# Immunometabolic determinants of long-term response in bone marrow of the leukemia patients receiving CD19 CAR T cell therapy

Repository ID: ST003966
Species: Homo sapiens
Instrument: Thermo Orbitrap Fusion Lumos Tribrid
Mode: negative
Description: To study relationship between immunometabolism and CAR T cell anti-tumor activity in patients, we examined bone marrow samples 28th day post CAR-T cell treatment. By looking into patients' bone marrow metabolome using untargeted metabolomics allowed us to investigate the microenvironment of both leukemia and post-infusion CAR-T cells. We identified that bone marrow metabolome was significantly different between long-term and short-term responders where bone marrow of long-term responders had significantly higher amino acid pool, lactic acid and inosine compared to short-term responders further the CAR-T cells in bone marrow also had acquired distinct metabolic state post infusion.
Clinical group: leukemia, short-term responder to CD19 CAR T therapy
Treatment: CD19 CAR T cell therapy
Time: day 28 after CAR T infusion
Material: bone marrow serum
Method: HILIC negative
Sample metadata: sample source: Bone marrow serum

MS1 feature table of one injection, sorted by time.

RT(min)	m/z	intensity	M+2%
7.14	245.043	1.1e5	-
7.14	337.142	7.8e4	-
7.15	139.026	8.8e4	-
7.16	116.035	1.1e6	-
7.16	296.099	5.1e5	-
7.16	74.025	3.0e5	-
7.16	198.038	1.5e5	-
7.16	149.045	1.4e5	-
7.17	158.939	1.0e6	-
7.17	96.976	2.0e5	-
7.17	341.966	7.5e4	-
7.18	115.004	5.8e5	-
7.18	116.010	5.8e5	-
7.18	165.019	7.2e4	-
7.19	217.003	6.1e5	-
7.19	254.961	1.5e5	-
7.19	226.033	1.2e5	-
7.19	139.026	9.3e4	-
7.19	138.020	7.4e4	-
7.19	276.943	6.9e4	-
7.20	126.020	1.0e6	-
7.20	116.072	8.0e5	-
7.20	82.030	2.1e5	-
7.20	115.026	9.4e4	-
7.20	337.054	9.2e4	-
7.20	72.020	7.9e4	-
7.21	144.030	9.5e5	-
7.21	145.051	9.0e4	-
7.21	281.062	8.0e4	-
7.22	293.049	1.2e6	-
7.22	75.009	8.2e5	-
7.22	116.010	5.4e5	-
7.22	255.072	3.5e5	-
7.22	286.000	2.3e5	-
7.22	348.016	2.1e5	-
7.22	152.996	1.5e5	-
7.22	257.984	1.2e5	-
7.22	324.094	1.1e5	-
7.22	129.019	1.1e5	-
7.22	117.019	8.4e4	-
7.22	131.071	7.9e4	-
7.22	167.952	7.8e4	-
7.22	191.020	7.5e4	-
7.22	227.973	7.1e4	-
7.23	326.146	6.0e5	-
7.23	228.085	1.6e5	-
7.23	320.997	1.5e5	-
7.23	294.113	1.5e5	-
7.23	147.066	1.5e5	-
7.23	114.020	1.2e5	-
7.23	300.057	1.1e5	-
7.23	432.954	1.0e5	-
7.23	253.057	9.7e4	-
7.23	299.006	8.2e4	-
7.23	309.171	7.9e4	-
7.23	267.072	7.8e4	-
7.23	339.200	7.1e4	-
7.24	211.059	1.7e5	-
7.24	367.105	1.5e5	-
7.24	236.105	1.4e5	-
7.24	99.009	1.4e5	-
7.24	325.184	1.2e5	-
7.24	151.026	1.0e5	-
7.24	282.111	8.5e4	-
7.24	222.099	7.6e4	-
7.25	293.176	5.3e5	-
7.25	103.004	4.9e5	-
7.25	88.004	3.1e5	-
7.25	183.016	2.9e5	-
7.25	72.993	2.7e5	-
7.25	268.067	2.4e5	-
7.25	155.002	2.3e5	-
7.25	353.103	2.2e5	-
7.25	170.007	1.8e5	-
7.25	94.981	1.8e5	-
7.25	311.169	1.6e5	-
7.25	401.076	1.2e5	-
7.25	221.155	1.2e5	-
7.25	142.051	1.1e5	-
7.25	383.065	9.4e4	-
7.26	87.009	1.2e6	-
7.26	359.120	7.9e5	-
7.26	119.017	6.4e5	-
7.26	245.984	1.6e5	-
7.26	107.035	1.2e5	-
7.26	125.119	1.0e5	-
7.26	403.000	1.0e5	-
7.26	283.067	9.7e4	-
7.26	293.081	8.4e4	-
7.27	85.029	1.0e6	-
7.27	123.116	8.1e5	-
7.27	149.045	7.1e5	-
7.27	95.014	5.3e5	-
7.27	125.024	3.9e5	-
7.27	179.063	3.5e5	-
7.27	179.038	3.3e5	-
7.27	181.072	2.5e5	-
7.27	83.014	2.2e5	-
7.27	303.179	1.7e5	-
7.27	171.066	1.3e5	-
